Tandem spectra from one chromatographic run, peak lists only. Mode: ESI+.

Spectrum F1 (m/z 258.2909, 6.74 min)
m_z = { 101.0631, 125.1296, 147.0397, 183.2037, 187.9868, 189.1604, 207.1720, 208.1737, 256.2644, 256.3004 };
I = { 32, 51, 30, 31, 40, 100, 63, 48, 70, 52 };

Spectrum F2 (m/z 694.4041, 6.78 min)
m_z = { 135.9867, 155.0327, 285.1088, 381.2372, 480.2389, 482.2141, 484.2225, 577.2727, 578.2910, 595.2945 };
I = { 20, 18, 19, 24, 21, 100, 19, 23, 24, 33 };

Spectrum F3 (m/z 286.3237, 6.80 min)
m_z = { 203.1022, 220.9305, 239.1026, 245.1138, 259.1315, 268.3016, 269.1265, 271.1154, 271.2235, 284.2903 };
I = { 63, 56, 62, 63, 56, 59, 56, 60, 58, 100 };

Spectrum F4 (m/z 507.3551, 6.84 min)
m_z = { 166.1339, 227.1123, 231.0406, 337.2334, 353.2120, 361.2151, 421.2121, 447.8336, 448.2886, 505.3575 };
I = { 58, 64, 65, 63, 51, 54, 79, 49, 45, 100 };

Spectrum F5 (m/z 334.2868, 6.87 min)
m_z = { 95.0582, 139.1194, 149.0897, 150.8313, 187.1090, 194.1327, 235.1301, 236.1299, 261.2258, 332.3245 };
I = { 6, 6, 8, 6, 10, 6, 100, 7, 6, 6 };

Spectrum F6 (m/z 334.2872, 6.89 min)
m_z = { 149.0906, 177.1219, 195.0984, 207.0971, 221.1155, 233.1143, 234.1203, 235.1287, 249.1435, 262.1497 };
I = { 11, 40, 7, 11, 13, 13, 9, 100, 8, 7 };

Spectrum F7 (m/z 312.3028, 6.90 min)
m_z = { 115.9576, 155.1088, 167.1388, 212.1989, 213.1406, 262.1465, 262.2110, 280.2617, 281.2667, 290.1491 };
I = { 7, 6, 7, 6, 8, 7, 6, 100, 16, 8 };

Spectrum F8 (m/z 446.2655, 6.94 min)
m_z = { 105.0677, 122.0934, 199.0721, 229.0751, 245.1168, 255.1009, 293.0169, 311.0330, 335.7945, 406.1937 };
I = { 52, 52, 51, 51, 100, 51, 51, 67, 61, 54 };

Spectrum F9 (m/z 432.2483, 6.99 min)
m_z = { 226.9513, 254.0056, 309.1162, 331.2331, 337.2321, 363.2539, 390.2399, 400.2908, 429.3155, 430.3165 };
I = { 100, 49, 40, 41, 49, 52, 43, 45, 39, 62 };

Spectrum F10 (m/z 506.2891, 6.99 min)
m_z = { 73.9640, 156.0704, 171.0630, 198.2447, 211.1314, 235.1277, 247.0879, 302.2366, 337.1969, 473.3066 };
I = { 77, 92, 94, 100, 83, 89, 85, 79, 83, 85 };

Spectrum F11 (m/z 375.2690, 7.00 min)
m_z = { 115.0368, 151.0807, 162.1002, 222.0537, 235.0850, 245.2230, 247.0873, 279.1608, 359.2286, 368.2149 };
I = { 80, 75, 78, 78, 75, 77, 86, 78, 81, 100 };

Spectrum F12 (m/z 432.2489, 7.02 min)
m_z = { 180.9797, 219.0972, 226.9502, 319.2238, 337.2317, 363.2495, 398.2727, 405.1476, 429.3208, 430.3170 };
I = { 50, 83, 77, 55, 86, 100, 87, 50, 54, 50 };

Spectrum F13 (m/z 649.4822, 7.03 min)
m_z = { 207.0955, 208.1046, 235.1228, 275.2048, 321.1072, 334.2646, 337.2335, 338.2352, 355.2310, 507.2968 };
I = { 77, 14, 10, 9, 9, 10, 100, 28, 9, 10 };

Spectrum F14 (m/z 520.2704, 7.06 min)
m_z = { 223.1674, 317.2032, 321.0326, 338.2176, 352.2889, 371.7833, 432.2363, 517.3713, 518.2694, 518.3744 };
I = { 59, 63, 58, 67, 89, 58, 58, 73, 75, 100 };

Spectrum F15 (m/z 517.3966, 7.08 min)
m_z = { 153.0246, 165.1299, 232.9355, 258.2774, 306.0863, 335.2081, 352.3188, 419.8702, 485.3341, 500.2719 };
I = { 79, 73, 88, 77, 94, 100, 75, 77, 73, 75 };

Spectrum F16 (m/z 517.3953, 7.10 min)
m_z = { 165.0505, 177.9931, 260.0876, 292.2612, 352.2811, 357.1919, 450.2249, 472.0039, 499.4215, 513.2470 };
I = { 66, 58, 59, 100, 62, 57, 53, 68, 73, 59 };

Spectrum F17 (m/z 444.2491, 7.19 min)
m_z = { 136.1188, 173.8221, 207.0995, 285.1522, 315.1640, 360.2223, 365.1538, 384.9297, 405.1150, 408.2474 };
I = { 79, 81, 84, 75, 73, 100, 86, 81, 98, 91 };

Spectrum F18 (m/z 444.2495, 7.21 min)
m_z = { 123.0408, 145.0525, 186.0484, 262.1457, 322.1670, 387.1040, 408.2477, 409.2590, 427.3331, 439.2274 };
I = { 78, 81, 75, 72, 82, 75, 100, 90, 90, 88 };

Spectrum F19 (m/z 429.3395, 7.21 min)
m_z = { 140.9540, 148.1178, 151.0315, 165.0708, 165.1245, 191.0525, 226.9469, 249.1436, 311.2962, 347.1442 };
I = { 100, 67, 73, 75, 75, 67, 91, 69, 89, 76 };

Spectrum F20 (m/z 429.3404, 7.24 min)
m_z = { 147.1243, 222.1786, 226.9464, 277.7006, 301.7735, 303.1581, 359.2226, 387.1600, 396.2140, 406.1866 };
I = { 74, 65, 88, 64, 58, 58, 58, 58, 100, 61 };

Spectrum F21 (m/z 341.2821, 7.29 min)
m_z = { 135.0546, 165.1321, 185.0209, 205.1299, 245.1603, 291.1119, 293.2655, 300.8536, 301.9178, 322.1491 };
I = { 84, 86, 100, 78, 89, 87, 75, 75, 79, 75 };

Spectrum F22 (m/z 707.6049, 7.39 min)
m_z = { 348.2854, 349.2882, 382.2703, 383.2723, 384.2771 };
I = { 38, 7, 100, 29, 3 };

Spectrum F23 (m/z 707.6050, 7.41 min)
m_z = { 348.2847, 349.2883, 379.2346, 382.2703, 383.2717, 384.2772 };
I = { 32, 7, 2, 100, 25, 5 };

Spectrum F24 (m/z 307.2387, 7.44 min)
m_z = { 111.0823, 164.2002, 205.1038, 232.1098, 247.1749, 254.8755, 262.0302, 272.1296, 305.1524, 305.2062 };
I = { 41, 46, 41, 43, 60, 52, 45, 48, 100, 43 };

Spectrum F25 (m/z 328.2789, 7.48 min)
m_z = { 105.0717, 124.1186, 131.0879, 142.1240, 184.1678, 198.1747, 282.2729, 294.2782, 295.2801, 326.3036 };
I = { 3, 3, 3, 3, 4, 3, 3, 100, 19, 12 };

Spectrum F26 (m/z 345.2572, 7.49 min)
m_z = { 107.0891, 117.0682, 160.1977, 227.0945, 295.9239, 303.1924, 307.6867, 329.0200, 331.0376, 343.2213 };
I = { 88, 58, 76, 51, 57, 57, 58, 81, 61, 100 };

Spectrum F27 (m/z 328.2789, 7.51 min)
m_z = { 122.1069, 137.0964, 182.1521, 249.2481, 286.3139, 294.2790, 295.2824, 296.2835, 307.2235, 326.3026 };
I = { 7, 6, 6, 5, 5, 100, 36, 10, 6, 14 };

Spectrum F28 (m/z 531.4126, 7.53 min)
m_z = { 129.0496, 174.0273, 226.9563, 243.1302, 303.1339, 329.1756, 379.1693, 383.1640, 391.1571, 496.4644 };
I = { 100, 100, 87, 96, 87, 87, 85, 83, 83, 85 };

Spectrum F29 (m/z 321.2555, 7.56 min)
m_z = { 123.1162, 129.0179, 135.0531, 159.1138, 188.9979, 207.1078, 278.2148, 306.2188, 319.1560, 319.2200 };
I = { 67, 78, 72, 64, 64, 72, 75, 81, 92, 100 };

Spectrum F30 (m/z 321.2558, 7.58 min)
m_z = { 145.1078, 163.0747, 181.0868, 222.9977, 249.1437, 267.2202, 296.6821, 297.1901, 319.1079, 319.2243 };
I = { 81, 62, 74, 61, 64, 75, 69, 100, 64, 100 };

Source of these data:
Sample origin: Cyanobacteria
Instrument: maXis
Preparation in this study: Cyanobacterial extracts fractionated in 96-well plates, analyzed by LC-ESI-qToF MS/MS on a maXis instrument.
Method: LC-ESI-qToF MS/MS, maXis
Dataset: Cyanobacteria
